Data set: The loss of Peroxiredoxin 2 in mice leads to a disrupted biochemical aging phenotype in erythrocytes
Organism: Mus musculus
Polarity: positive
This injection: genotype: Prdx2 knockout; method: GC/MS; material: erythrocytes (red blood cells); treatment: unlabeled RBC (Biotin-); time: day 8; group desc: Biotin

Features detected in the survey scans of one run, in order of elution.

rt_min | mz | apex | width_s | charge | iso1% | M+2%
6.00 | 145.6 | 9.6e4 | 2 | - | - | -
6.00 | 130.3 | 7.2e4 | 2 | - | - | -
6.00 | 87.4 | 6.2e4 | 2 | - | - | -
6.00 | 171.2 | 1.9e5 | 2 | - | - | -
6.00 | 188.7 | 1.4e5 | 1 | - | - | -
6.00 | 69.0 | 1.2e5 | 8 | - | - | -
6.00 | 131.2 | 1.0e5 | 2 | - | - | -
6.00 | 99.9 | 6.5e4 | 2 | - | - | -
6.01 | 74.1 | 2.0e5 | 2 | - | - | -
6.01 | 130.0 | 1.3e5 | 1 | - | - | -
6.01 | 170.9 | 1.3e5 | 2 | - | - | -
6.01 | 188.2 | 1.3e5 | 3 | - | - | -
6.01 | 170.0 | 1.1e5 | 2 | - | - | -
6.01 | 172.0 | 7.8e4 | 2 | - | - | -
6.01 | 99.1 | 7.4e4 | 1 | - | - | -
6.01 | 146.0 | 2.0e5 | 2 | - | - | -
6.03 | 177.1 | 7.4e4 | 2 | - | - | -
6.04 | 192.1 | 2.2e5 | 2 | - | - | -
6.04 | 136.0 | 8.6e4 | 2 | - | - | -
6.04 | 95.0 | 8.1e4 | 2 | - | - | -
6.04 | 179.2 | 7.5e4 | 2 | 1 | 18 | -
6.04 | 105.1 | 6.3e4 | 2 | - | - | -
6.04 | 163.1 | 6.1e4 | 1 | - | - | -
6.04 | 135.1 | 8.3e4 | 2 | - | - | -
6.04 | 193.2 | 7.4e4 | 2 | - | - | -
6.05 | 95.9 | 9.3e4 | 1 | - | - | -
6.05 | 208.3 | 1.1e5 | 2 | - | - | -
6.05 | 120.0 | 8.7e4 | 2 | - | - | -
6.06 | 188.1 | 1.1e5 | 2 | - | - | -
6.07 | 59.1 | 7.0e4 | 2 | - | - | -
6.08 | 191.1 | 1.7e5 | 1 | - | - | -
6.09 | 281.2 | 9.9e4 | 3 | 1 | 32 | -
6.09 | 190.7 | 8.9e4 | 2 | - | - | -
6.10 | 149.1 | 7.9e4 | 1 | - | - | -
6.13 | 115.2 | 1.6e5 | 1 | - | - | -
6.13 | 144.3 | 8.0e4 | 1 | - | - | -
6.13 | 143.3 | 7.3e4 | 2 | - | - | -
6.14 | 100.2 | 2.2e5 | 3 | - | - | -
6.14 | 169.6 | 1.4e5 | 1 | - | - | -
6.14 | 134.1 | 6.1e4 | 1 | - | - | -
6.15 | 201.6 | 6.9e4 | 3 | - | - | -
6.16 | 174.1 | 2.1e5 | 1 | - | - | -
6.16 | 132.6 | 7.7e4 | 1 | - | - | -
6.18 | 203.6 | 1.5e5 | 2 | - | - | -
6.18 | 219.2 | 1.4e5 | 1 | - | - | -
6.18 | 308.9 | 1.4e5 | 2 | - | - | -
6.18 | 112.2 | 9.1e4 | 2 | - | - | -
6.18 | 278.1 | 7.5e4 | 2 | - | - | -
6.19 | 178.0 | 3.2e5 | 1 | - | - | -
6.19 | 150.1 | 3.1e5 | 1 | - | - | -
6.19 | 220.2 | 3.0e5 | 1 | - | - | -
6.19 | 291.0 | 2.8e5 | 1 | - | - | -
6.19 | 280.0 | 2.8e5 | 1 | - | - | -
6.19 | 176.0 | 2.4e5 | 2 | - | - | -
6.19 | 161.1 | 2.2e5 | 2 | - | - | -
6.19 | 164.1 | 2.2e5 | 1 | - | - | -
6.19 | 56.1 | 2.2e5 | 1 | - | - | -
6.19 | 290.2 | 2.1e5 | 1 | - | - | -
6.19 | 129.1 | 2.0e5 | 1 | - | - | -
6.19 | 288.2 | 1.9e5 | 1 | - | - | -
6.19 | 175.1 | 1.9e5 | 1 | - | - | -
6.19 | 239.2 | 1.8e5 | 1 | - | - | -
6.19 | 101.0 | 1.8e5 | 1 | - | - | -
6.19 | 289.2 | 1.4e5 | 2 | - | - | -
6.19 | 252.3 | 1.4e5 | 1 | - | - | -
6.19 | 278.6 | 1.3e5 | 1 | - | - | -
6.19 | 84.0 | 1.3e5 | 1 | - | - | -
6.19 | 266.3 | 1.2e5 | 1 | - | - | -
6.19 | 109.0 | 1.2e5 | 1 | - | - | -
6.19 | 86.1 | 1.1e5 | 2 | - | - | -
6.19 | 307.8 | 1.1e5 | 1 | - | - | -
6.19 | 265.2 | 1.0e5 | 1 | - | - | -
6.19 | 304.9 | 9.0e4 | 1 | - | - | -
6.19 | 202.2 | 8.8e4 | 2 | - | - | -
6.19 | 96.1 | 8.7e4 | 1 | - | - | -
6.19 | 50.4 | 7.6e4 | 1 | - | - | -
6.19 | 201.1 | 6.7e4 | 2 | - | - | -
6.19 | 52.9 | 6.5e4 | 2 | - | - | -
6.19 | 67.0 | 6.5e4 | 1 | - | - | -
6.19 | 108.0 | 6.5e4 | 1 | - | - | -
6.19 | 98.9 | 6.2e4 | 1 | - | - | -
6.19 | 79.1 | 3.2e5 | 1 | 1 | 9 | 12
6.19 | 102.1 | 2.7e5 | 2 | - | - | -
6.19 | 254.1 | 2.4e5 | 1 | - | - | -
6.19 | 287.3 | 2.2e5 | 1 | - | - | -
6.19 | 309.5 | 2.2e5 | 1 | - | - | -
6.19 | 113.1 | 2.1e5 | 1 | - | - | -
6.19 | 66.1 | 2.0e5 | 1 | - | - | -
6.19 | 63.0 | 1.7e5 | 1 | - | - | -
6.19 | 187.7 | 1.7e5 | 1 | - | - | -
6.19 | 159.1 | 1.7e5 | 1 | - | - | -
6.19 | 144.3 | 1.6e5 | 1 | - | - | -
6.19 | 143.2 | 1.4e5 | 2 | - | - | -
6.19 | 305.7 | 1.4e5 | 1 | - | - | -
6.19 | 229.1 | 1.2e5 | 1 | - | - | -
6.19 | 237.1 | 9.4e4 | 1 | - | - | -
6.19 | 279.4 | 9.0e4 | 2 | - | - | -
6.19 | 88.1 | 8.8e4 | 1 | - | - | -
6.19 | 54.3 | 8.2e4 | 3 | - | - | -
6.19 | 306.7 | 8.2e4 | 2 | - | - | -
